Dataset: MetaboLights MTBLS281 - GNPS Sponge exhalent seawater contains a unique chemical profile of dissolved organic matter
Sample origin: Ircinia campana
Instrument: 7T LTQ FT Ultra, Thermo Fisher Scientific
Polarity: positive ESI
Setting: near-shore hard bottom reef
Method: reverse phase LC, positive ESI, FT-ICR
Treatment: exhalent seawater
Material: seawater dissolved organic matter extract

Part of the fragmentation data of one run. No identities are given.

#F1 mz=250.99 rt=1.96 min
110.9723:52 176.0779:59 177.0077:51 187.1186:51 190.1140:83 191.0683:96 192.1152:54 195.0649:43 204.0485:156 205.0957:188 206.0488:82 207.0363:174 208.1790:50 208.9895:87 209.7955:636 215.0363:74 218.9269:45 220.8023:61 223.1623:95 232.0658:444 233.0568:999 234.0937:129

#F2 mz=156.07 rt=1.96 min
57.9047:30 72.0267:21 95.9757:103 96.9158:34 98.0361:25 109.8861:231 111.0276:28 112.0084:37 113.1453:33 113.8954:999 123.9273:26 125.9638:29 128.0112:225 137.9401:686 139.0002:102 156.0717:420

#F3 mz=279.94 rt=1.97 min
150.1311:65 204.2240:90 204.9676:197 205.9349:139 216.0921:107 218.1716:80 219.1030:133 220.1204:188 233.0939:165 234.0581:126 235.1658:202 236.0847:180 238.1025:85 238.7767:138 243.0206:86 243.9036:102 248.1214:151 251.1542:136 252.1376:137 261.0683:670 262.0677:999 262.9196:140

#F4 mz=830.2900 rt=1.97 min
481.9543:59 486.7315:125 561.7838:94 603.0380:59 610.3646:195 611.2313:95 615.2518:70 642.0399:179 650.1443:108 662.5034:120 676.8268:178 693.1329:197 698.1343:219 707.6557:201 724.0823:126 736.4147:85 747.2883:63 764.3093:175 786.6835:121 811.6477:155 812.3854:999 813.2766:325

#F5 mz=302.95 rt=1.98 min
223.9968:34 225.2226:34 239.0152:58 242.0780:68 243.0469:45 244.1530:70 256.0418:40 257.0053:73 258.2129:74 259.2148:116 260.0021:55 260.8882:51 261.7805:999 266.1749:54 267.0265:106 270.0930:40 274.1387:34 274.9117:37 284.0660:435 285.1027:803 285.9551:69 292.9732:36

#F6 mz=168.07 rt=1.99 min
98.0425:55 107.9668:52 108.9979:41 110.0460:25 111.9277:25 121.9550:65 123.8978:91 124.9520:22 125.9609:999 126.8406:47 138.0318:68 140.0307:110 149.9633:403 150.9407:37

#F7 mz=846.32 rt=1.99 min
484.0863:159 540.4866:192 557.0975:303 582.0674:95 642.2045:88 676.9080:133 712.1408:123 730.1831:243 739.2664:121 747.4201:133 748.0616:286 753.5289:90 756.2352:99 769.3361:97 772.1631:109 784.4898:108 802.2013:396 827.0955:218 827.6939:224 828.3753:999 829.3331:96 837.4171:274

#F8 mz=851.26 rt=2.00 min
365.2915:78 509.2613:148 525.2418:79 527.2603:426 529.0658:38 599.2180:133 609.9800:57 631.1000:48 663.3477:45 666.2919:69 671.1284:502 689.2036:188 731.2698:69 749.8672:83 752.7519:64 761.2924:999 763.6867:45 791.3340:75 815.3163:99 821.0150:42 833.3500:809 834.2210:39

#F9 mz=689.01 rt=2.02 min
357.3337:84 444.9866:75 509.2361:183 542.3306:87 548.0855:93 567.3488:82 587.2551:66 591.1674:120 599.2831:211 608.3012:191 615.5355:85 635.2987:78 639.6376:158 642.2728:65 644.8847:254 646.6868:129 652.0367:182 653.3065:258 654.0399:107 670.1132:320 670.8739:999 671.4977:252

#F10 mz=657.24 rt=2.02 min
335.3062:114 427.3371:92 463.1359:103 466.0562:94 477.3548:130 495.0224:132 545.2333:76 559.0457:403 577.0524:165 578.1508:154 585.2241:80 593.0577:75 607.6540:127 613.1601:88 616.7488:100 617.5335:76 621.1063:213 622.1445:86 638.9794:999 639.6235:108 640.2421:75 648.7250:69

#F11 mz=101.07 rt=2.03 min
55.0013:31 59.9306:927 71.9457:36 73.9008:211 82.8708:999 83.9879:142

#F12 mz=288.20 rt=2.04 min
115.9412:28 140.0537:39 156.0703:70 157.0237:95 158.0815:85 174.9968:491 200.0558:28 224.2081:24 226.1690:32 228.0446:140 229.2314:239 242.2145:64 243.2046:55 244.1115:73 246.0972:30 247.0546:54 252.1255:57 253.2208:69 260.1353:53 261.2184:24 270.1726:660 271.1314:999

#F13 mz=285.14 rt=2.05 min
195.1196:37 197.1272:62 209.1235:58 210.9926:38 223.1510:63 224.2785:64 225.1908:144 226.0362:130 229.0438:40 239.0722:413 240.1917:61 241.1451:125 243.0670:74 249.0026:144 252.0926:225 253.2550:77 257.0656:66 266.1076:42 267.0479:999 268.0730:179 270.1523:817 277.7057:52

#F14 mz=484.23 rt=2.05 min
283.1067:63 352.3645:59 366.0888:45 385.1606:61 385.9934:69 404.0830:56 420.2194:47 422.3535:69 424.2627:38 430.1151:39 435.1647:37 437.9791:79 439.2969:76 440.3223:318 448.1447:63 449.1816:52 461.7120:37 465.4366:43 466.1170:999 467.1918:321 468.2617:41 475.2699:102

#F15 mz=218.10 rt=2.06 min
125.9556:251 130.1029:127 137.8932:80 147.0178:51 156.1545:83 157.9464:51 158.9510:107 167.9610:977 171.9566:77 174.0890:137 175.1377:48 175.9826:171 176.8177:202 180.0637:34 182.0798:73 186.0874:552 189.0690:55 190.0814:214 199.1176:38 200.0436:999 200.9105:109 208.9667:42

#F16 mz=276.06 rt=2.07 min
188.1226:76 195.9147:226 202.1012:73 204.0154:81 214.1856:96 215.1164:90 216.1297:138 217.0417:84 229.1584:101 230.0790:217 231.0849:128 232.0274:164 234.1170:111 234.9023:158 240.0315:181 244.1481:95 247.0943:103 248.2798:130 257.1571:238 258.0851:999 259.0424:141 267.1813:91

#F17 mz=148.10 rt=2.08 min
77.9459:51 82.9457:21 86.0590:120 88.0746:34 101.9412:240 102.8811:74 104.9840:187 107.1256:57 115.9715:64 118.0381:22 120.0623:190 125.9473:120 126.9566:31 130.0674:999 133.1091:21 138.8791:300

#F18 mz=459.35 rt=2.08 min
174.1030:268 330.0468:200 378.7823:47 387.3661:34 399.0002:21 413.0417:30 414.1876:33 415.1357:56 415.7400:21 416.2478:33 423.1059:204 424.1371:25 441.1914:999 442.0946:122 443.1258:25 449.3913:21 450.2404:35

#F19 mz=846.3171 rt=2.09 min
474.2510:141 491.9233:150 533.7830:248 601.8741:224 640.9929:222 641.9803:243 644.2818:385 668.2387:347 703.3548:221 731.7284:243 739.2365:251 749.1751:233 756.9120:278 767.0073:143 785.0235:164 790.6382:176 798.0748:207 803.4654:175 810.4326:304 811.0590:182 829.2407:999 829.8804:176

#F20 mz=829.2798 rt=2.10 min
453.3360:197 491.2411:136 521.8118:139 537.2599:154 538.4798:221 622.8985:339 649.2054:309 663.9822:255 673.5139:250 699.2293:130 702.0325:140 704.3718:325 717.0118:594 758.0975:163 779.3959:276 783.0746:165 784.3965:243 785.1960:740 793.4144:173 810.2915:270 811.2437:999 816.7734:261

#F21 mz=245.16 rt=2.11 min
113.0978:79 114.8896:148 129.9234:296 138.9306:85 140.1123:132 140.8481:97 157.0134:315 157.9455:683 175.2103:178 183.0993:89 186.0626:354 188.9758:91 198.9919:178 200.0645:457 200.9357:133 203.0875:220 208.9250:216 212.9772:86 217.1806:167 227.0250:999 228.1805:550 236.2016:91

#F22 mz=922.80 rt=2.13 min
320.1624:229 422.1661:154 525.0342:175 605.8309:258 609.2546:234 747.0586:491 760.1686:603 822.1849:413 824.2882:999 825.2942:141 841.3049:606 842.2625:302 851.6338:644 859.4585:157 877.2507:363 886.5404:459 899.6552:440 900.1700:366 903.7557:367 904.3643:987 905.9144:663 906.6464:545

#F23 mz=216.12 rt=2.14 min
98.0260:191 98.9446:72 142.0361:70 143.0127:94 144.1543:160 156.0433:339 169.0734:93 170.0238:199 171.1790:132 172.0639:108 174.0163:106 174.8839:361 180.0666:126 184.0178:141 185.1181:64 187.2252:82 188.0370:174 189.1777:63 198.1401:999 199.0413:157 201.2137:62 208.1610:80

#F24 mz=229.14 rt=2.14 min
114.0822:38 124.0318:189 128.9927:109 141.0019:35 142.0530:37 146.8819:162 154.1384:29 167.1700:49 169.1548:42 169.9782:56 173.1286:29 183.0499:321 185.0544:62 187.1304:24 187.9492:52 193.0213:96 201.0718:75 207.2641:30 210.9954:999 212.0328:129 214.1775:25 219.9124:35

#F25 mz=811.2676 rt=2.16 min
408.1443:181 465.1539:331 577.4268:448 605.2244:390 615.0626:206 622.4963:195 659.2256:279 677.4255:580 698.8481:292 712.7911:383 725.4911:199 736.1617:503 751.2740:217 755.1658:190 756.6786:204 765.0408:400 775.1744:419 779.1999:309 781.6477:270 792.6298:999 793.3582:856 801.7769:512

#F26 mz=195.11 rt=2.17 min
133.0112:58 135.0197:41 135.8199:50 137.0356:226 137.9713:368 139.0243:93 149.1838:69 150.0010:59 151.0582:36 152.0412:49 153.0128:303 154.0951:110 159.0275:30 162.0668:35 162.9707:260 164.0161:161 166.9692:133 176.1259:50 176.9739:999 177.9807:259 179.1522:54 186.0480:63

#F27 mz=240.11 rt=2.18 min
83.9687:34 85.0218:34 150.0329:112 152.9935:127 155.1384:42 165.0651:36 166.1679:36 167.0505:173 167.9918:108 179.0146:40 180.0381:115 181.1172:376 182.0058:537 194.0273:235 195.0640:80 196.0430:999 197.9783:38 204.1043:32 212.0159:38 222.0458:482 223.0571:81 230.9460:55

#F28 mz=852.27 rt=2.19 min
365.1016:56 509.4110:26 510.1893:53 527.1287:263 528.1371:120 599.0496:42 649.4868:47 671.2021:159 672.1942:235 676.4768:25 689.2886:192 690.3547:67 732.4110:26 761.2471:310 762.2173:330 790.9173:58 791.6703:25 807.2087:24 815.9591:23 816.7980:23 833.2413:326 834.2521:999

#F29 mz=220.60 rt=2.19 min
86.8703:122 147.8991:101 160.0102:125 161.0068:101 162.0063:115 163.1385:67 174.1806:278 175.1703:255 176.1681:97 177.1116:228 178.1170:268 179.1047:190 180.0196:76 184.1620:82 188.9466:138 192.1761:234 193.0156:212 197.0698:76 202.0583:999 203.0510:837 204.0829:117 211.0013:147

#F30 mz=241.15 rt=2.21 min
84.0202:91 128.0115:228 143.9966:97 150.1253:41 151.0061:61 153.0753:39 155.0761:45 167.0472:60 169.1631:38 179.0797:74 180.0379:38 181.0547:143 182.1027:111 183.1388:95 195.0188:254 196.0478:675 197.0659:297 205.1416:56 213.1280:158 223.1128:999 224.0069:166 232.1177:52

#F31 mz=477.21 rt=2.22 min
231.0103:31 287.2062:45 294.8665:32 313.0736:84 339.0786:92 357.0609:45 375.2318:39 393.2061:107 411.3621:34 415.2632:37 416.1637:61 417.2933:30 431.1151:57 432.1832:87 433.2797:94 441.0633:59 454.9326:50 458.2040:178 459.2309:999 460.1745:176 467.4254:43 468.4104:88

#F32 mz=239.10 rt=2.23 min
83.9353:275 136.0389:50 161.9436:36 166.1239:31 166.9473:33 176.0563:35 177.1483:31 178.9670:78 180.0417:64 181.1080:40 193.0070:158 194.0970:166 195.0150:155 197.0725:41 203.0073:50 207.0008:32 209.0669:38 211.1546:99 215.7919:36 220.1149:39 221.0700:999 221.9481:190

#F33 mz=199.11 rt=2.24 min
110.0260:116 139.0346:999 153.0306:20 167.0212:28 180.9857:81 182.0666:23

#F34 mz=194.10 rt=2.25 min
83.9151:29 117.0541:8 134.9011:12 136.1532:10 137.0026:33 137.9554:59 148.0217:32 149.0658:11 150.1053:13 151.9684:14 153.0049:47 162.0023:16 162.9943:42 163.8786:8 165.0084:10 166.0073:18 175.1119:10 175.9917:119 177.0230:117 179.0109:36 184.9952:25 194.0992:999

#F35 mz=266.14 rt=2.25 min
134.0460:49 176.1229:41 178.0605:30 180.0185:63 193.1240:32 193.9983:66 202.0983:62 203.0715:34 204.0630:110 205.1436:61 206.0105:177 207.0560:106 220.0424:200 221.0255:63 222.0456:158 222.9726:38 224.0510:34 230.0345:109 238.1108:52 248.0594:999 248.9637:189 257.3010:63

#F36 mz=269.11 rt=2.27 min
135.9355:782 136.9548:999 181.1021:29 195.0027:35 197.0693:35 205.1446:29 207.0862:68 207.9977:65 209.0762:125 210.0380:64 222.1599:37 223.0699:146 224.1149:124 225.0941:200 227.0428:39 233.0796:96 234.1374:32 241.0447:46 250.1537:185 251.0755:863 252.0924:136 260.1887:35

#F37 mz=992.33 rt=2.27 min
506.4555:260 514.2596:244 597.2037:353 642.7254:230 689.2611:236 757.2450:510 772.2200:220 782.8828:308 801.9107:371 804.5758:239 817.3815:242 827.4199:253 829.1024:295 845.5511:242 882.7172:337 910.7005:510 912.4173:266 913.4489:517 951.5882:341 959.7549:280 973.3410:999 974.1475:943

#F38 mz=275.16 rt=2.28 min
87.8644:100 131.9505:109 133.9630:214 160.0001:58 170.0411:64 185.1427:64 188.0454:99 198.1062:58 200.1370:44 212.1015:50 214.1400:98 215.0653:194 216.0315:168 229.1355:210 230.1127:95 231.1061:173 232.1547:54 233.0705:47 239.1601:83 257.1108:999 258.1619:292 266.1678:65

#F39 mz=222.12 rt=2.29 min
73.8825:44 88.0047:36 98.0440:34 99.9939:277 112.0234:61 114.0091:458 114.9239:127 116.1580:29 132.0028:548 146.0125:905 148.0245:33 156.0851:999 157.0461:256 160.0863:80 162.0771:57 164.0527:428 176.0873:45 178.0280:52 203.0400:29 204.0936:358 205.0636:60 207.0839:26

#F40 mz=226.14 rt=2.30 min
107.9850:340 113.9586:57 123.9694:41 134.0463:80 148.0321:112 150.0187:62 151.0602:40 164.0354:66 166.0191:189 167.0369:38 168.1219:40 176.0205:55 180.0725:145 181.1678:46 182.1651:124 190.0638:42 194.1349:232 198.0874:55 208.1280:999 209.0327:152 211.1120:57 216.8556:87

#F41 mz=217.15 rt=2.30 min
73.8784:111 75.8894:295 82.8952:256 101.9504:126 115.9779:129 129.9984:105 147.0967:96 154.1794:89 156.0437:187 157.1208:117 158.0838:364 171.0315:432 171.9646:283 173.1094:142 173.9586:195 175.0837:99 181.1160:164 189.0650:194 198.0598:218 199.0494:999 200.0690:335 208.0558:160

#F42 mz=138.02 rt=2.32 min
68.0361:29 69.0265:44 70.0389:25 82.0010:22 82.9722:24 93.1159:27 95.0206:63 95.9959:273 97.0435:191 110.0182:309 111.0461:73 119.9907:999 121.0499:295 128.8864:62

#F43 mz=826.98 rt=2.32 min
569.4728:90 574.0286:119 596.9861:99 639.0672:87 651.4570:138 678.2257:88 680.2072:192 696.0833:91 722.0690:105 727.8669:92 730.8698:188 745.3588:166 746.2294:90 781.1715:176 781.9036:127 783.1580:272 790.8014:231 796.2119:149 808.1766:999 809.2684:751 810.2585:82 817.3916:74

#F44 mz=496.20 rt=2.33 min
278.0430:252 349.9539:20 380.2259:25 398.1473:25 420.3846:28 434.1036:75 435.1256:68 436.2903:28 437.2616:49 442.2530:25 442.8742:21 450.2140:52 451.1282:73 452.0791:273 453.2046:34 460.0810:215 460.9588:47 469.1594:22 478.1033:999 479.1685:358 486.5715:46 487.1712:34

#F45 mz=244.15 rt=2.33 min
83.8969:57 97.9066:69 124.0557:37 142.0385:92 143.9858:34 166.0241:42 168.1770:35 169.9906:148 184.0454:195 185.1091:37 198.0054:114 198.9855:45 200.1296:122 202.0937:36 208.0287:214 209.1008:76 215.9737:70 221.7809:34 226.0951:999 227.0298:135 228.9418:32 235.0884:64

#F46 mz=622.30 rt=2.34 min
260.2052:43 331.3759:66 403.2269:999 404.2357:100 476.0860:31 506.1118:27 516.3036:30 534.3824:29 542.3390:43 550.2127:26 562.2344:104 568.2249:47 569.2056:56 578.3052:120 579.2183:28 587.2139:72 591.0582:38 592.2582:39 604.2422:860 605.1465:260 606.2998:36 613.0624:41

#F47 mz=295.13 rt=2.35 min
218.1645:30 219.9531:32 221.0215:28 232.1692:50 233.0643:60 234.1448:65 235.1171:90 236.1478:41 237.1094:32 248.0971:57 249.1350:158 250.1171:103 251.1377:128 252.0910:42 258.2323:46 259.0799:84 265.1754:45 267.1557:49 276.1629:278 277.0760:999 278.0446:196 285.7229:45

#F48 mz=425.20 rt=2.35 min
123.9699:53 229.0912:506 301.9984:31 319.1816:273 320.1242:94 345.0533:35 361.1545:29 363.0721:66 364.0661:42 365.2245:30 366.1665:36 379.0829:86 380.1833:90 381.1933:161 382.2051:49 389.0219:77 390.0663:68 406.2783:38 407.1931:999 408.0951:278 415.4999:41 416.1172:40

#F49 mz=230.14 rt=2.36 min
84.0417:64 100.0819:24 142.0781:23 143.9850:27 156.1097:63 165.9442:24 168.1508:23 170.0466:999 184.0404:105 184.9308:38 186.0166:227 188.1069:23 193.9782:44 198.0566:22 198.9411:24 202.0168:42 212.0424:538 213.0120:68 220.9869:38

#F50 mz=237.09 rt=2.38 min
137.1445:20 145.9932:999 165.0733:35 175.1595:34 176.0374:29 177.0484:61 178.0799:25 191.0291:108 192.1110:34 193.0764:92 194.9726:39 201.0018:33 206.9067:27 209.0696:42 218.9461:639 220.0268:119 227.8177:40

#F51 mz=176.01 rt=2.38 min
88.9655:109 99.0787:61 100.0634:47 104.0917:41 109.0614:43 113.9777:54 115.9891:48 117.0836:43 119.0052:38 129.9871:200 130.9296:40 133.0601:45 134.0514:177 140.0181:112 144.0276:132 146.9626:32 148.0165:258 157.1771:532 158.0036:999 159.0616:121 166.0094:35 167.1860:161

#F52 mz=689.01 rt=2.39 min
459.4764:61 464.6577:52 514.1581:81 547.7062:62 573.2685:49 592.8894:67 608.2834:53 626.2220:75 627.0413:110 634.8937:57 642.0259:56 643.4601:81 644.2026:149 645.2325:195 646.4221:66 652.5486:76 653.2743:206 657.9417:64 670.1006:500 671.1331:999 672.3268:114 679.1502:82

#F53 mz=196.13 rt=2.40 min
107.0583:64 109.9506:36 121.9133:54 125.0437:47 126.0277:38 136.0020:169 137.0139:65 138.0332:43 140.0568:56 150.0280:244 150.9909:55 152.1044:474 154.0324:146 154.9430:84 160.0192:37 161.0309:63 163.9938:66 168.0616:138 178.0166:999 179.1048:147 181.1275:148 187.0567:40

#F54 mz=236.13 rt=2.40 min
150.0345:37 152.0589:31 162.0098:39 172.0348:35 174.1398:35 176.0539:172 176.9913:76 178.1390:48 180.1462:36 190.0522:171 190.9471:41 192.0401:195 194.1229:40 200.1925:65 204.1677:53 205.0961:41 206.1732:42 208.1594:103 218.0639:999 219.2101:186 221.1748:34 226.9157:92

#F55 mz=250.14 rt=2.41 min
144.9837:49 155.9832:63 174.0472:203 176.2024:40 178.0786:46 186.0140:42 188.0858:38 189.1826:42 189.9947:70 191.0353:70 192.1269:65 204.0404:164 205.0542:82 206.0571:162 206.9967:44 208.0816:46 218.9501:39 221.9872:82 231.0946:40 232.0915:999 233.0500:214 241.2743:76

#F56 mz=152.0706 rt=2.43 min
69.9076:24 82.9931:114 90.0536:42 95.9455:29 96.9968:20 98.0648:26 105.9399:46 107.1424:89 108.0123:35 109.0996:160 109.9537:999 110.8990:430 112.0943:77 120.1018:28 122.0831:62 123.0573:29 123.9706:261 124.9907:247 132.1149:33 134.0244:667 135.0858:457 137.1743:52

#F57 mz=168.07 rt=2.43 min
60.0587:17 83.9768:47 85.9464:14 95.9073:20 97.9019:35 107.9684:25 109.9715:51 112.0519:79 122.0358:67 123.0894:13 123.9134:54 125.0001:25 125.9313:600 126.9647:32 138.0089:50 139.9942:74 140.9868:20 150.0198:475 150.9542:304 168.0665:999

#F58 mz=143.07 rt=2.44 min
68.8858:31 70.8873:58 81.8850:24 82.8746:108 84.9661:46 86.9821:37 96.9726:308 98.0093:62 98.9423:104 99.9763:132 100.8705:121 101.8744:999 110.9655:175 112.9889:33 113.9692:26 115.0075:121 115.9046:50 119.9756:85 122.0313:30 123.1210:42 124.9257:980 125.9605:271

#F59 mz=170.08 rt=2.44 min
82.9850:22 93.0817:34 94.0305:69 96.0483:27 98.9671:22 107.0542:28 109.0696:42 109.9556:116 110.9962:63 111.9506:40 124.0034:121 125.0140:74 125.9438:51 128.0274:238 128.9007:22 138.0473:50 140.1013:26 141.9635:92 143.1478:40 152.0465:999 152.9200:167 160.9149:80

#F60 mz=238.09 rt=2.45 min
114.0844:24 146.0198:28 147.0742:34 151.8848:20 162.9348:23 164.1850:21 166.0274:25 175.9942:308 178.0885:53 179.0375:34 187.0231:59 192.0479:75 193.0353:23 194.0869:58 202.0341:33 210.0988:31 220.0795:999 221.0133:51

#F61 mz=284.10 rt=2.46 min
151.9965:999 168.2058:20 210.1846:28 220.0728:29 222.0987:37 223.1871:31 224.0535:64 228.1501:26 237.0627:46 238.1103:112 239.0476:41 240.1243:93 241.0585:21 248.0533:89 252.2389:26 256.1046:28 265.0550:146 266.0929:675 267.0607:109

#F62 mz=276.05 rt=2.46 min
172.9095:49 198.1755:58 201.8710:159 203.9248:55 204.9807:67 214.1747:90 215.0620:83 215.9804:199 217.0186:131 217.9962:51 228.9926:67 230.0367:331 231.0172:172 232.1213:258 233.0322:49 234.1859:48 240.1185:161 244.9722:80 248.1417:125 257.1021:230 258.0598:999 259.0854:180

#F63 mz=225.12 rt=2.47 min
138.1044:54 139.0387:30 149.9830:29 151.0043:28 153.0316:29 162.0863:39 163.0475:62 164.0527:36 164.9959:999 165.9912:76 166.9909:29 179.0485:215 180.0897:130 181.0846:137 183.0932:59 193.0695:29 196.1876:45 197.0892:84 206.1099:121 207.0929:844 208.1740:114 216.0797:34
